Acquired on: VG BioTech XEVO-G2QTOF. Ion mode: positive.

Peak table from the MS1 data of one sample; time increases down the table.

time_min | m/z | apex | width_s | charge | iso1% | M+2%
6.87 | 282.607 | 6.1e2 | 2 | - | - | -
6.87 | 284.605 | 8.2e2 | 2 | - | - | -
6.87 | 691.368 | 7.3e2 | 1 | - | - | -
6.87 | 506.229 | 7.5e2 | 1 | 2 | 49 | -
6.87 | 530.316 | 6.4e2 | 1 | - | - | -
6.87 | 526.232 | 1.0e3 | 2 | - | - | -
6.87 | 453.257 | 9.0e2 | 2 | - | - | -
6.87 | 516.730 | 5.1e2 | 1 | 2 | 59 | -
6.87 | 515.230 | 1.6e3 | 3 | - | - | -
6.87 | 1019.593 | 1.1e3 | 1 | - | - | -
6.87 | 1246.107 | 5.9e2 | 1 | - | - | -
6.87 | 749.873 | 4.9e2 | 1 | 2 | 79 | -
6.88 | 757.362 | 1.5e3 | 5 | - | - | -
6.88 | 1014.487 | 5.4e2 | 1 | 1 | 41 | -
6.88 | 991.556 | 7.6e2 | 1 | - | - | -
6.88 | 506.743 | 5.2e2 | 1 | - | - | -
6.88 | 1477.817 | 5.1e2 | 1 | - | - | -
6.88 | 1497.749 | 5.0e2 | 1 | - | - | -
6.88 | 515.732 | 1.2e3 | 2 | - | - | -
6.88 | 940.535 | 5.2e2 | 1 | - | - | -
6.88 | 995.512 | 1.3e3 | 1 | 1 | 70 | -
6.88 | 1000.496 | 1.1e3 | 1 | - | - | -
6.88 | 263.144 | 7.8e2 | 5 | - | - | -
6.88 | 902.481 | 7.0e2 | 1 | - | - | -
6.88 | 985.002 | 5.1e2 | 1 | - | - | -
6.88 | 472.268 | 8.1e2 | 2 | - | - | -
6.88 | 518.313 | 7.8e2 | 2 | - | - | -
6.88 | 985.037 | 5.9e2 | 1 | - | - | -
6.88 | 1477.853 | 5.1e2 | 1 | - | - | -
6.89 | 435.249 | 1.1e3 | 2 | - | - | -
6.89 | 506.238 | 8.7e2 | 1 | - | - | -
6.89 | 1245.111 | 8.6e2 | 1 | - | - | -
6.89 | 1462.809 | 7.8e2 | 1 | - | - | -
6.89 | 1001.015 | 6.5e2 | 1 | - | - | -
6.89 | 993.489 | 5.4e2 | 1 | - | - | -
6.89 | 742.393 | 5.1e2 | 3 | - | - | -
6.89 | 741.384 | 4.8e2 | 2 | - | - | -
6.89 | 1003.482 | 1.5e3 | 1 | 1 | 51 | -
6.89 | 1019.594 | 1.3e3 | 4 | 1 | 38 | -
6.89 | 425.310 | 1.0e3 | 1 | - | - | -
6.89 | 1014.497 | 8.2e2 | 6 | - | - | -
6.89 | 109.065 | 6.2e2 | 2 | - | - | -
6.89 | 978.560 | 5.9e2 | 1 | - | - | -
6.89 | 266.632 | 4.9e2 | 3 | - | - | -
6.89 | 978.546 | 8.3e2 | 3 | - | - | -
6.89 | 303.186 | 5.4e2 | 3 | - | - | -
6.89 | 1003.974 | 5.0e2 | 1 | - | - | -
6.89 | 526.221 | 7.9e2 | 1 | - | - | -
6.89 | 530.312 | 9.1e2 | 4 | - | - | -
6.89 | 995.012 | 5.7e2 | 3 | - | - | -
6.90 | 151.076 | 9.4e2 | 4 | - | - | -
6.90 | 435.242 | 8.4e2 | 4 | - | - | -
6.90 | 1476.833 | 5.3e2 | 2 | 1 | 108 | -
6.90 | 656.351 | 5.2e2 | 4 | - | - | -
6.90 | 757.386 | 5.2e2 | 1 | - | - | -
6.90 | 506.729 | 5.0e2 | 1 | - | - | -
6.90 | 247.148 | 1.6e3 | 5 | 1 | 18 | -
6.90 | 901.490 | 1.4e3 | 3 | 1 | 61 | -
6.90 | 920.502 | 1.1e3 | 3 | - | - | -
6.90 | 985.020 | 1.0e3 | 3 | - | - | -
6.90 | 1498.763 | 4.9e2 | 4 | - | - | -
6.90 | 1003.996 | 1.1e3 | 5 | - | - | -
6.90 | 995.495 | 7.3e2 | 1 | - | - | -
6.90 | 95.085 | 5.0e2 | 5 | - | - | -
6.90 | 505.309 | 9.1e2 | 2 | - | - | -
6.90 | 993.534 | 5.0e2 | 3 | - | - | -
6.90 | 257.155 | 4.9e2 | 1 | - | - | -
6.90 | 973.901 | 4.8e2 | 1 | 1 | 49 | -
6.90 | 1004.005 | 1.1e3 | 1 | - | - | -
6.90 | 958.541 | 1.0e3 | 1 | - | - | -
6.90 | 124.084 | 8.4e2 | 4 | - | - | -
6.90 | 757.883 | 7.5e2 | 1 | - | - | -
6.90 | 534.334 | 5.3e2 | 1 | - | - | -
6.90 | 749.392 | 4.9e2 | 1 | - | - | -
6.91 | 985.516 | 1.6e3 | 4 | 1 | 60 | -
6.91 | 993.007 | 1.4e3 | 3 | 2 | 60 | -
6.91 | 655.349 | 1.3e3 | 2 | - | - | -
6.91 | 1245.626 | 1.2e3 | 4 | 1 | 76 | -
6.91 | 1244.626 | 8.7e2 | 2 | - | - | -
6.91 | 107.086 | 8.0e2 | 3 | - | - | -
6.91 | 1020.583 | 4.8e2 | 1 | - | - | -
6.91 | 957.556 | 1.3e3 | 1 | 1 | 19 | -
6.91 | 397.216 | 9.6e2 | 5 | - | - | -
6.91 | 757.865 | 1.3e3 | 4 | - | - | -
6.91 | 975.449 | 1.1e3 | 1 | - | - | -
6.91 | 958.530 | 9.6e2 | 1 | - | - | -
6.91 | 749.872 | 6.7e2 | 1 | - | - | -
6.91 | 1000.489 | 1.4e3 | 2 | 2 | 108 | -
6.91 | 281.154 | 1.2e3 | 5 | - | - | -
6.91 | 984.519 | 9.0e2 | 4 | - | - | -
6.91 | 211.113 | 6.6e2 | 4 | - | - | -
6.91 | 588.351 | 6.3e2 | 1 | - | - | -
6.91 | 267.172 | 4.9e2 | 1 | - | - | -
6.91 | 637.340 | 1.3e3 | 3 | - | - | -
6.91 | 416.231 | 1.1e3 | 3 | - | - | -
6.91 | 1246.135 | 9.6e2 | 2 | 2 | 95 | -
6.91 | 518.308 | 8.0e2 | 3 | - | - | -
6.91 | 1476.821 | 6.9e2 | 1 | - | - | -
6.91 | 239.143 | 5.1e2 | 4 | - | - | -
6.91 | 986.015 | 1.6e3 | 4 | - | - | -
